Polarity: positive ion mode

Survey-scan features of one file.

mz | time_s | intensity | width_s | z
140.999 | 971 | 2.9e1 | 4 | -
101.509 | 971 | 1.4e1 | 4 | -
492.465 | 971 | 9.1e0 | 4 | -
634.631 | 972 | 3.3e1 | 4 | -
588.560 | 972 | 3.2e1 | 6 | -
664.670 | 972 | 2.9e1 | 9 | -
643.596 | 972 | 2.2e1 | 10 | -
507.455 | 972 | 8.6e0 | 8 | -
628.582 | 972 | 2.2e1 | 11 | -
672.629 | 972 | 1.8e1 | 5 | -
149.023 | 972 | 1.1e1 | 4 | -
660.640 | 973 | 2.6e1 | 8 | -
506.466 | 973 | 1.9e1 | 4 | -
549.528 | 973 | 1.6e1 | 6 | -
105.957 | 973 | 1.1e1 | 11 | -
708.707 | 973 | 1.5e1 | 4 | -
250.177 | 973 | 1.2e1 | 4 | -
157.090 | 973 | 1.2e1 | 6 | -
611.523 | 973 | 1.2e1 | 3 | -
658.622 | 974 | 2.4e1 | 4 | -
223.998 | 974 | 2.2e1 | 6 | -
339.353 | 974 | 1.9e1 | 6 | -
561.528 | 974 | 1.6e1 | 7 | -
491.438 | 974 | 1.0e1 | 3 | -
165.999 | 974 | 8.1e0 | 7 | -
579.562 | 974 | 2.9e1 | 7 | -
660.653 | 974 | 2.8e1 | 6 | -
406.336 | 974 | 2.8e1 | 8 | -
443.334 | 974 | 1.4e1 | 6 | -
149.935 | 974 | 7.1e0 | 5 | -
617.580 | 975 | 2.9e1 | 4 | -
540.561 | 975 | 2.3e1 | 5 | -
636.653 | 975 | 3.7e1 | 8 | -
647.635 | 975 | 3.3e1 | 10 | -
662.666 | 975 | 2.7e1 | 6 | -
556.574 | 975 | 2.1e1 | 4 | -
643.588 | 975 | 1.8e1 | 4 | -
735.756 | 975 | 8.1e0 | 3 | -
243.893 | 976 | 3.2e1 | 10 | -
534.493 | 976 | 2.1e1 | 5 | -
533.490 | 976 | 1.3e1 | 5 | -
511.493 | 976 | 1.1e1 | 4 | -
602.563 | 976 | 3.7e1 | 7 | -
646.635 | 976 | 3.3e1 | 11 | -
595.607 | 976 | 2.6e1 | 3 | -
645.607 | 976 | 2.5e1 | 6 | -
603.575 | 976 | 2.3e1 | 7 | -
508.481 | 976 | 2.1e1 | 6 | -
339.359 | 976 | 1.6e1 | 6 | -
718.722 | 976 | 1.2e1 | 4 | -
170.099 | 976 | 1.1e1 | 6 | -
524.524 | 977 | 2.8e1 | 2 | -
678.672 | 977 | 2.7e1 | 6 | -
539.539 | 977 | 2.2e1 | 7 | -
113.020 | 977 | 1.7e1 | 5 | -
684.642 | 977 | 1.7e1 | 5 | -
310.315 | 977 | 1.2e1 | 5 | -
714.702 | 977 | 1.0e1 | 4 | -
635.615 | 978 | 2.6e1 | 5 | -
702.703 | 978 | 1.7e1 | 7 | -
443.328 | 978 | 1.5e1 | 5 | -
138.990 | 978 | 6.1e0 | 4 | -
562.546 | 978 | 3.2e1 | 2 | -
608.612 | 978 | 3.2e1 | 6 | -
103.960 | 978 | 2.5e1 | 16 | -
631.605 | 978 | 2.5e1 | 5 | -
702.682 | 978 | 2.2e1 | 7 | -
679.693 | 978 | 1.6e1 | 4 | -
518.479 | 978 | 1.1e1 | 7 | -
740.687 | 978 | 1.1e1 | 4 | -
271.174 | 978 | 5.1e0 | 4 | -
102.130 | 979 | 2.8e1 | 13 | -
243.885 | 979 | 2.6e1 | 7 | -
103.958 | 979 | 2.5e1 | 8 | -
146.985 | 979 | 3.8e1 | 10 | -
554.564 | 979 | 3.0e1 | 3 | -
579.578 | 979 | 2.7e1 | 6 | -
633.609 | 979 | 2.4e1 | 8 | -
217.105 | 979 | 1.4e1 | 3 | -
729.678 | 979 | 8.9e0 | 4 | -
538.542 | 980 | 3.3e1 | 5 | -
182.196 | 980 | 2.3e1 | 8 | -
655.595 | 980 | 1.5e1 | 10 | -
720.697 | 980 | 1.5e1 | 5 | -
145.957 | 980 | 1.5e1 | 8 | -
714.674 | 980 | 1.5e1 | 3 | -
284.302 | 980 | 1.0e1 | 6 | -
140.997 | 980 | 2.2e1 | 6 | -
558.520 | 980 | 1.9e1 | 3 | -
526.442 | 980 | 1.3e1 | 4 | -
101.510 | 980 | 7.2e0 | 4 | -
590.563 | 981 | 3.3e1 | 4 | -
630.592 | 981 | 3.0e1 | 4 | -
631.585 | 981 | 2.7e1 | 4 | -
724.657 | 981 | 9.1e0 | 6 | -
758.772 | 981 | 7.1e0 | 3 | -
589.553 | 981 | 2.2e1 | 21 | -
689.679 | 981 | 1.6e1 | 5 | -
506.472 | 981 | 1.2e1 | 12 | -
626.215 | 981 | 1.0e1 | 6 | -
576.564 | 982 | 3.0e1 | 3 | -
678.665 | 982 | 2.4e1 | 8 | -
526.532 | 982 | 2.1e1 | 6 | -
586.532 | 982 | 2.0e1 | 5 | -
685.644 | 982 | 1.4e1 | 6 | -
112.117 | 982 | 6.1e0 | 4 | -
217.111 | 982 | 1.8e1 | 6 | -
124.084 | 982 | 1.1e1 | 6 | -
662.650 | 983 | 3.1e1 | 2 | -
707.724 | 983 | 1.3e1 | 5 | -
680.719 | 983 | 9.1e0 | 4 | -
747.672 | 983 | 8.1e0 | 3 | -
546.510 | 983 | 1.9e1 | 4 | -
575.546 | 983 | 1.8e1 | 5 | -
671.615 | 983 | 1.8e1 | 7 | -
170.102 | 983 | 1.4e1 | 6 | -
633.627 | 984 | 2.3e1 | 4 | -
157.089 | 984 | 1.4e1 | 4 | -
147.939 | 984 | 1.0e1 | 4 | -
644.613 | 984 | 2.4e1 | 4 | -
639.217 | 984 | 1.8e1 | 6 | -
149.938 | 984 | 1.1e1 | 6 | -
712.681 | 984 | 9.1e0 | 6 | -
184.988 | 985 | 3.4e1 | 4 | -
540.553 | 985 | 2.4e1 | 4 | -
548.515 | 985 | 2.4e1 | 5 | -
651.654 | 985 | 2.0e1 | 4 | -
686.646 | 985 | 1.7e1 | 4 | -
601.542 | 985 | 1.6e1 | 5 | -
689.660 | 985 | 1.6e1 | 5 | -
336.330 | 985 | 1.4e1 | 5 | -
576.548 | 985 | 2.6e1 | 4 | -
596.613 | 986 | 3.3e1 | 3 | -
565.554 | 986 | 2.6e1 | 10 | -
619.599 | 986 | 2.4e1 | 4 | -
640.197 | 986 | 8.1e0 | 5 | -
101.011 | 986 | 7.1e0 | 5 | -
757.702 | 986 | 5.1e0 | 6 | -
612.198 | 986 | 3.5e1 | 5 | -
560.513 | 986 | 2.2e1 | 9 | -
637.635 | 986 | 2.1e1 | 4 | -
482.472 | 986 | 1.8e1 | 4 | -
443.347 | 986 | 1.4e1 | 8 | -
736.656 | 986 | 1.1e1 | 5 | -
468.471 | 986 | 8.1e0 | 4 | -
669.615 | 987 | 1.7e1 | 5 | -
612.605 | 987 | 1.6e1 | 5 | -
140.993 | 987 | 1.4e1 | 2 | -
105.954 | 987 | 1.2e1 | 8 | -
112.085 | 987 | 8.1e0 | 3 | -
182.193 | 987 | 3.7e1 | 3 | -
629.572 | 987 | 2.7e1 | 4 | -
243.891 | 987 | 2.6e1 | 6 | -
649.637 | 987 | 2.3e1 | 5 | -
136.026 | 987 | 1.9e1 | 4 | -
438.387 | 987 | 5.1e0 | 3 | -
273.169 | 988 | 2.8e1 | 4 | -
624.217 | 988 | 1.9e1 | 9 | -
550.544 | 988 | 3.2e1 | 10 | -
582.597 | 988 | 3.2e1 | 7 | -
616.575 | 988 | 2.9e1 | 5 | -
716.714 | 988 | 1.4e1 | 6 | -
509.486 | 988 | 9.1e0 | 3 | -
630.608 | 989 | 3.1e1 | 5 | -
676.650 | 989 | 2.5e1 | 5 | -
157.085 | 989 | 2.0e1 | 3 | -
143.959 | 989 | 1.7e1 | 4 | -
693.692 | 989 | 1.1e1 | 3 | -
112.093 | 989 | 1.1e1 | 4 | -
511.506 | 989 | 1.0e1 | 5 | -
813.692 | 989 | 1.1e1 | 4 | -
229.142 | 989 | 1.1e1 | 5 | -
617.559 | 990 | 1.8e1 | 5 | -
728.697 | 990 | 1.3e1 | 6 | -
927.237 | 990 | 1.3e1 | 4 | -
273.173 | 990 | 2.9e1 | 5 | -
143.966 | 991 | 2.6e1 | 5 | -
619.598 | 991 | 2.4e1 | 3 | -
391.287 | 991 | 2.0e1 | 5 | -
575.529 | 991 | 1.9e1 | 7 | -
578.564 | 991 | 3.2e1 | 11 | -
610.629 | 991 | 2.8e1 | 4 | -
631.587 | 991 | 2.3e1 | 7 | -
182.195 | 991 | 2.2e1 | 3 | -
570.480 | 991 | 2.0e1 | 2 | -
577.554 | 991 | 2.0e1 | 4 | -
324.332 | 991 | 1.6e1 | 4 | -
730.691 | 991 | 1.2e1 | 3 | -
507.467 | 991 | 1.0e1 | 3 | -
648.635 | 992 | 2.8e1 | 5 | -
617.585 | 992 | 2.2e1 | 11 | -
589.543 | 992 | 2.1e1 | 9 | -
560.519 | 992 | 2.0e1 | 6 | -
567.577 | 992 | 1.6e1 | 2 | -
170.097 | 992 | 1.3e1 | 7 | -
604.590 | 992 | 3.6e1 | 7 | -
103.961 | 992 | 2.5e1 | 4 | -
605.581 | 992 | 2.4e1 | 7 | -
139.988 | 992 | 2.0e1 | 4 | -
553.558 | 992 | 1.8e1 | 4 | -
141.000 | 992 | 1.6e1 | 4 | -
598.513 | 992 | 1.4e1 | 4 | -
569.589 | 992 | 1.4e1 | 3 | -
102.075 | 992 | 1.1e1 | 5 | -
632.618 | 993 | 2.9e1 | 14 | -
678.690 | 993 | 2.8e1 | 5 | -
646.638 | 993 | 2.8e1 | 5 | -
537.522 | 993 | 2.4e1 | 4 | -
482.464 | 993 | 1.2e1 | 4 | -
399.316 | 993 | 1.2e1 | 5 | -
699.621 | 993 | 1.2e1 | 5 | -
538.533 | 993 | 2.9e1 | 6 | -
588.547 | 993 | 2.9e1 | 9 | -
635.630 | 994 | 2.7e1 | 6 | -
707.662 | 994 | 1.6e1 | 4 | -
712.683 | 994 | 1.1e1 | 6 | -
149.930 | 994 | 6.1e0 | 3 | -
590.570 | 994 | 3.2e1 | 11 | -
550.526 | 994 | 2.8e1 | 4 | -
661.639 | 994 | 2.7e1 | 9 | -
534.499 | 994 | 2.7e1 | 7 | -
498.511 | 994 | 1.8e1 | 4 | -
509.482 | 994 | 1.1e1 | 5 | -
574.517 | 995 | 2.6e1 | 7 | -
522.507 | 995 | 1.8e1 | 3 | -
487.348 | 995 | 1.2e1 | 4 | -
598.538 | 995 | 1.0e1 | 4 | -
141.986 | 995 | 8.7e0 | 3 | -
511.503 | 995 | 1.1e1 | 7 | -
760.689 | 995 | 1.0e1 | 6 | -
529.555 | 995 | 6.1e0 | 4 | -
623.632 | 996 | 2.7e1 | 6 | -
672.634 | 996 | 2.5e1 | 4 | -
103.958 | 996 | 2.5e1 | 22 | -
147.935 | 996 | 1.1e1 | 3 | -
627.539 | 996 | 9.7e0 | 5 | -
582.602 | 997 | 3.3e1 | 3 | -
658.631 | 997 | 2.8e1 | 3 | -
643.595 | 997 | 1.6e1 | 9 | -
339.353 | 997 | 1.3e1 | 3 | -
100.077 | 997 | 7.1e0 | 4 | -
650.648 | 997 | 3.6e1 | 4 | -
566.569 | 997 | 3.2e1 | 7 | -
674.654 | 997 | 2.3e1 | 4 | -
597.627 | 997 | 1.8e1 | 5 | -
510.505 | 997 | 1.4e1 | 4 | -
813.186 | 997 | 4.1e0 | 5 | -
608.618 | 998 | 3.4e1 | 8 | -
646.627 | 998 | 2.2e1 | 4 | -
693.666 | 998 | 1.3e1 | 3 | -
494.461 | 998 | 1.1e1 | 8 | -
582.596 | 998 | 3.8e1 | 4 | -
604.576 | 998 | 3.5e1 | 7 | -
621.612 | 998 | 2.6e1 | 11 | -
652.668 | 998 | 2.5e1 | 4 | -
630.596 | 998 | 2.2e1 | 5 | -
562.527 | 998 | 2.0e1 | 9 | -
527.462 | 998 | 7.1e0 | 4 | -
636.640 | 999 | 3.2e1 | 4 | -
129.994 | 999 | 1.4e1 | 5 | -
611.178 | 999 | 9.1e0 | 4 | -
622.633 | 999 | 3.4e1 | 3 | -
651.649 | 999 | 1.6e1 | 3 | -
546.507 | 999 | 1.3e1 | 4 | -
498.494 | 999 | 9.5e0 | 7 | -
423.328 | 999 | 8.1e0 | 4 | -
574.540 | 1000 | 2.5e1 | 7 | -
182.189 | 1000 | 2.4e1 | 7 | -
437.358 | 1000 | 2.3e1 | 5 | -
572.529 | 1000 | 1.4e1 | 5 | -
564.554 | 1000 | 3.5e1 | 13 | -
538.531 | 1000 | 3.1e1 | 7 | -
510.501 | 1000 | 1.8e1 | 8 | -
752.716 | 1000 | 9.1e0 | 4 | -
182.194 | 1001 | 3.3e1 | 14 | -
650.663 | 1001 | 3.1e1 | 6 | -
670.617 | 1001 | 1.3e1 | 3 | -
687.655 | 1001 | 1.3e1 | 3 | -
704.742 | 1001 | 1.1e1 | 3 | -
570.595 | 1001 | 8.1e0 | 5 | -
493.420 | 1001 | 7.1e0 | 4 | -
563.537 | 1002 | 2.7e1 | 9 | -
112.089 | 1002 | 1.2e1 | 3 | -
579.568 | 1002 | 2.4e1 | 5 | -
215.132 | 1002 | 2.2e1 | 4 | -
673.631 | 1002 | 1.7e1 | 7 | -
698.633 | 1002 | 1.5e1 | 7 | -
603.555 | 1003 | 2.1e1 | 6 | -
534.497 | 1003 | 1.9e1 | 6 | -
580.583 | 1003 | 3.7e1 | 8 | -
635.619 | 1003 | 2.6e1 | 6 | -
753.725 | 1003 | 1.2e1 | 4 | -
102.073 | 1003 | 8.4e0 | 5 | -
578.571 | 1004 | 3.2e1 | 3 | -
591.555 | 1004 | 2.6e1 | 4 | -
112.018 | 1004 | 2.1e1 | 11 | -
561.521 | 1004 | 2.0e1 | 4 | -
399.316 | 1004 | 1.7e1 | 5 | -
684.645 | 1004 | 1.5e1 | 7 | -
592.588 | 1004 | 3.7e1 | 11 | -
610.623 | 1004 | 3.6e1 | 11 | -
607.595 | 1004 | 2.3e1 | 4 | -
730.708 | 1004 | 1.7e1 | 4 | -
557.457 | 1004 | 8.1e0 | 4 | -
436.339 | 1005 | 2.1e1 | 4 | -
639.549 | 1005 | 1.3e1 | 6 | -
518.454 | 1005 | 1.2e1 | 3 | -
602.562 | 1005 | 3.2e1 | 23 | -
629.572 | 1005 | 1.6e1 | 6 | -
569.605 | 1005 | 1.4e1 | 4 | -
788.723 | 1005 | 6.1e0 | 4 | -
644.594 | 1006 | 2.6e1 | 4 | -
552.550 | 1006 | 2.6e1 | 5 | -
551.532 | 1006 | 2.2e1 | 7 | -
660.648 | 1006 | 2.2e1 | 4 | -
533.482 | 1006 | 1.0e1 | 4 | -
585.620 | 1006 | 7.1e0 | 4 | -
522.503 | 1006 | 2.1e1 | 4 | -
553.546 | 1006 | 1.6e1 | 3 | -
632.604 | 1007 | 3.0e1 | 3 | -
615.566 | 1007 | 2.1e1 | 4 | -
520.496 | 1007 | 1.9e1 | 10 | -
675.655 | 1007 | 1.6e1 | 5 | -
606.607 | 1007 | 3.6e1 | 6 | -
646.625 | 1007 | 2.9e1 | 7 | -
538.531 | 1007 | 2.6e1 | 3 | -
617.571 | 1007 | 2.4e1 | 4 | -
637.657 | 1007 | 1.8e1 | 3 | -
619.451 | 1007 | 1.2e1 | 5 | -
555.583 | 1007 | 9.4e0 | 6 | -
492.445 | 1007 | 9.1e0 | 5 | -
597.496 | 1007 | 8.1e0 | 4 | -
538.178 | 1008 | 3.1e1 | 4 | -
537.165 | 1008 | 2.6e1 | 4 | -
583.614 | 1008 | 1.9e1 | 7 | -
545.490 | 1008 | 1.5e1 | 6 | -
734.729 | 1008 | 1.3e1 | 4 | -
634.613 | 1008 | 3.4e1 | 5 | -
603.569 | 1008 | 2.4e1 | 5 | -
217.105 | 1008 | 2.3e1 | 4 | -
562.540 | 1008 | 2.1e1 | 5 | -
250.186 | 1008 | 1.5e1 | 9 | -
586.512 | 1008 | 8.1e0 | 3 | -
623.639 | 1009 | 2.7e1 | 5 | -
651.646 | 1009 | 2.3e1 | 6 | -
598.541 | 1009 | 1.7e1 | 8 | -
719.642 | 1009 | 1.6e1 | 4 | -
680.654 | 1009 | 1.6e1 | 3 | -
645.613 | 1009 | 1.4e1 | 4 | -
112.093 | 1009 | 1.0e1 | 4 | -
591.575 | 1009 | 2.6e1 | 8 | -
182.197 | 1009 | 2.6e1 | 5 | -
638.661 | 1009 | 2.5e1 | 3 | -
716.671 | 1009 | 1.9e1 | 3 | -
659.621 | 1009 | 1.8e1 | 5 | -
282.232 | 1009 | 1.0e1 | 4 | -
554.582 | 1010 | 2.6e1 | 3 | -
577.542 | 1010 | 1.9e1 | 4 | -
609.607 | 1010 | 3.3e1 | 4 | -
576.549 | 1010 | 3.0e1 | 6 | -
582.601 | 1011 | 3.1e1 | 3 | -
672.622 | 1011 | 2.1e1 | 6 | -
215.127 | 1011 | 1.8e1 | 4 | -
537.515 | 1011 | 1.8e1 | 6 | -
503.436 | 1011 | 1.2e1 | 3 | -
604.573 | 1011 | 3.4e1 | 4 | -
636.649 | 1011 | 3.3e1 | 4 | -
714.703 | 1011 | 1.4e1 | 5 | -
228.208 | 1011 | 4.9e0 | 4 | -
592.579 | 1012 | 3.7e1 | 5 | -
616.586 | 1012 | 2.3e1 | 4 | -
728.700 | 1012 | 1.7e1 | 4 | -
105.958 | 1012 | 1.3e1 | 6 | -
147.936 | 1012 | 1.1e1 | 3 | -
483.471 | 1012 | 8.1e0 | 4 | -
590.561 | 1012 | 3.7e1 | 6 | -
631.591 | 1012 | 3.0e1 | 13 | -
692.688 | 1012 | 2.5e1 | 4 | -
658.615 | 1012 | 2.1e1 | 6 | -
742.716 | 1012 | 1.0e1 | 3 | -
511.504 | 1012 | 9.1e0 | 4 | -
234.964 | 1012 | 5.1e0 | 4 | -
662.655 | 1013 | 3.3e1 | 4 | -
618.603 | 1013 | 3.3e1 | 5 | -
526.531 | 1013 | 2.7e1 | 4 | -
524.511 | 1013 | 2.6e1 | 6 | -
657.614 | 1013 | 2.0e1 | 5 | -
523.494 | 1013 | 1.9e1 | 4 | -
392.302 | 1013 | 1.9e1 | 5 | -
685.643 | 1013 | 1.6e1 | 4 | -
712.706 | 1013 | 1.3e1 | 6 | -
139.999 | 1013 | 6.1e0 | 3 | -
688.659 | 1013 | 2.5e1 | 3 | -
575.524 | 1013 | 2.1e1 | 5 | -
745.687 | 1013 | 1.0e1 | 5 | -
143.961 | 1013 | 1.0e1 | 6 | -
655.597 | 1014 | 1.3e1 | 3 | -
171.154 | 1014 | 1.1e1 | 5 | -
149.929 | 1014 | 8.1e0 | 3 | -
443.347 | 1014 | 1.8e1 | 6 | -
